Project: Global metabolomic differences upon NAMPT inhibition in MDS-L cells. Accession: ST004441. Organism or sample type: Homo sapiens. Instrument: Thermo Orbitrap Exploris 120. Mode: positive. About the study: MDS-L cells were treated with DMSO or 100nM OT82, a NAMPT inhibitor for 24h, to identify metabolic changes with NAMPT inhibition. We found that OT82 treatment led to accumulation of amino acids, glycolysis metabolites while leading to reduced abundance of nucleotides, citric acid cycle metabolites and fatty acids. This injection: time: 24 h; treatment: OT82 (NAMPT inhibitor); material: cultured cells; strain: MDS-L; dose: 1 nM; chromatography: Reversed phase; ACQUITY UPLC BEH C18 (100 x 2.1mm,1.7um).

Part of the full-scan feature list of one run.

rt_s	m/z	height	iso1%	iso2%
176	457.823	6.3e4	50	-
176	455.345	3.4e4	56	-
177	628.500	6.6e4	35	-
177	435.810	4.8e4	45	-
177	672.526	4.0e4	-	-
177	438.288	3.7e4	59	-
177	110.522	4.8e4	-	-
177	85.076	4.5e5	-	-
177	99.055	3.4e5	-	-
177	83.061	2.5e5	-	-
177	128.118	2.2e5	-	-
177	87.092	1.9e5	-	-
177	126.103	1.4e5	-	-
177	111.092	1.2e5	-	-
177	140.082	1.1e5	-	-
177	112.087	7.2e4	-	-
177	153.113	6.6e4	-	-
177	113.107	6.2e4	-	-
177	97.076	6.1e4	-	-
177	155.129	4.7e4	-	-
177	107.061	4.4e4	-	-
177	95.061	4.3e4	-	-
177	169.145	3.4e4	-	-
177	140.118	3.4e4	-	-
177	96.068	3.1e4	-	-
177	163.098	1.4e5	-	-
177	584.474	1.0e5	33	-
177	179.093	7.6e4	-	-
177	161.082	6.7e4	-	-
177	167.129	5.0e4	-	-
177	176.106	4.1e4	-	-
178	589.429	4.9e4	36	-
178	545.403	8.4e4	-	-
178	540.447	1.7e5	34	-
178	111.092	9.7e4	-	-
178	113.108	5.5e4	-	-
178	659.324	4.7e4	36	-
179	99.055	2.6e5	-	-
179	83.061	1.9e5	-	-
179	496.421	1.9e5	28	-
179	501.377	1.6e5	30	-
179	716.552	6.1e4	38	-
179	256.264	3.5e4	-	-
180	457.350	3.1e5	27	-
180	413.324	3.3e5	23	-
180	452.395	1.4e5	27	-
180	408.368	1.9e5	27	-
180	436.400	4.9e4	30	-
180	677.481	4.4e4	27	-
181	672.526	8.9e4	40	-
181	179.093	4.4e4	-	-
181	107.061	4.0e4	-	-
181	391.342	3.0e4	33	-
181	392.374	1.0e5	25	-
181	369.298	3.5e5	22	3
181	113.108	6.1e4	-	-
181	628.500	1.2e5	39	-
181	325.271	9.8e4	19	-
181	364.342	9.5e4	24	-
181	633.455	5.7e4	33	-
182	163.098	9.0e4	-	-
182	95.061	3.8e4	-	-
182	140.118	3.0e4	-	-
182	589.429	7.7e4	31	-
182	155.129	3.9e4	-	-
183	584.474	1.6e5	33	8
183	99.055	3.7e5	-	-
183	83.061	3.0e5	-	-
183	128.118	1.9e5	-	-
183	87.092	1.7e5	-	-
183	126.103	1.5e5	-	-
183	140.082	9.9e4	-	-
183	111.092	9.3e4	-	-
183	112.087	8.6e4	-	-
183	97.076	6.7e4	-	-
183	110.071	6.6e4	-	-
183	153.113	6.5e4	-	-
183	98.072	5.2e4	-	-
183	99.092	4.7e4	-	-
183	101.035	4.4e4	-	-
183	138.103	3.7e4	-	-
183	125.107	3.1e4	-	-
183	545.403	9.1e4	32	-
183	540.447	1.7e5	32	-
184	103.956	6.5e4	-	-
184	501.376	1.4e5	30	-
184	659.288	1.0e5	41	-
184	700.314	8.7e4	37	-
184	682.364	4.7e4	37	-
184	654.333	3.0e4	36	-
185	99.055	2.8e5	-	-
185	163.098	8.2e4	-	-
185	458.354	5.0e4	-	-
186	110.522	5.6e4	-	-
186	413.324	1.9e5	26	-
186	376.319	6.4e4	26	-
186	250.178	4.5e4	-	-
186	408.309	2.1e5	25	-
186	226.180	5.6e4	14	-
187	431.384	4.8e4	29	-
187	299.110	4.0e4	-	-
187	714.214	8.8e4	62	42
188	830.568	3.8e4	49	-
190	128.118	2.0e5	-	-
190	87.092	1.9e5	-	-
190	98.071	5.6e4	-	-
190	122.071	4.4e4	-	-
190	720.170	3.4e4	66	37
190	408.309	1.0e5	25	-
190	228.196	5.2e4	-	-
190	244.191	3.0e4	-	-
190	138.103	4.0e4	-	-
190	136.087	3.2e4	-	-
191	85.076	3.7e5	-	-
191	126.103	1.3e5	-	-
191	111.092	1.1e5	-	-
191	112.087	9.4e4	-	-
191	163.098	8.1e4	-	-
191	97.076	7.3e4	-	-
191	153.113	6.7e4	-	-
191	719.170	5.5e4	-	-
191	167.129	4.8e4	-	-
191	99.092	4.7e4	-	-
191	114.103	3.4e4	-	-
191	169.145	3.0e4	-	-
193	99.055	4.9e5	4	-
193	83.061	3.6e5	-	-
193	128.118	2.8e5	-	-
193	87.092	2.7e5	-	-
193	126.103	1.8e5	-	-
193	123.079	1.8e5	-	-
193	140.082	1.5e5	-	-
193	111.092	1.4e5	-	-
193	112.087	1.1e5	-	-
193	153.113	9.8e4	-	-
193	97.076	9.6e4	-	-
193	98.071	9.2e4	-	-
193	113.107	8.2e4	-	-
193	122.071	7.4e4	-	-
193	107.061	6.8e4	-	-
193	95.061	6.4e4	-	-
193	99.092	6.2e4	-	-
193	96.068	5.3e4	-	-
193	167.129	5.2e4	-	-
193	125.090	4.8e4	-	-
193	125.107	4.6e4	-	-
193	136.087	4.5e4	-	-
193	101.035	4.3e4	-	-
193	140.118	4.2e4	-	-
193	149.082	4.1e4	-	-
193	169.145	4.1e4	-	-
193	151.098	3.9e4	-	-
193	148.087	3.5e4	-	-
193	114.103	3.5e4	-	-
193	70.065	3.4e4	-	-
193	152.118	3.3e4	-	-
193	163.098	1.4e5	-	-
193	179.093	8.0e4	-	-
193	176.106	5.3e4	-	-
193	155.129	5.0e4	-	-
193	161.082	4.4e4	-	-
193	202.109	3.4e4	-	-
193	160.074	3.2e4	-	-
193	174.090	2.9e4	-	-
193	110.071	8.9e4	-	-
193	131.082	3.8e4	-	-
197	85.076	3.8e5	-	-
197	113.108	6.9e4	-	-
197	99.055	3.2e5	4	-
197	83.061	2.3e5	-	-
197	111.092	7.4e4	-	-
197	107.061	3.9e4	-	-
197	95.061	3.9e4	-	-
197	598.489	3.0e4	-	-
198	633.151	4.5e5	54	33
198	628.195	2.0e5	51	34
198	656.227	1.2e5	56	29
198	649.125	7.6e4	63	46
198	110.522	4.6e4	-	-
199	515.392	3.6e4	31	-
200	113.071	4.5e5	6	-
200	99.055	4.0e5	-	-
200	83.061	3.3e5	-	-
200	128.118	1.9e5	-	-
200	87.092	1.9e5	-	-
200	126.103	1.3e5	-	-
200	111.092	1.1e5	-	-
200	110.071	9.3e4	-	-
200	98.071	6.7e4	-	-
200	107.061	6.4e4	-	-
200	112.087	6.2e4	-	-
200	122.071	5.1e4	-	-
200	95.061	4.9e4	-	-
200	96.068	4.7e4	-	-
200	108.068	4.3e4	-	-
200	149.082	4.1e4	-	-
200	136.087	3.4e4	-	-
200	70.065	3.3e4	-	-
200	131.082	3.3e4	-	-
200	510.437	3.1e4	-	-
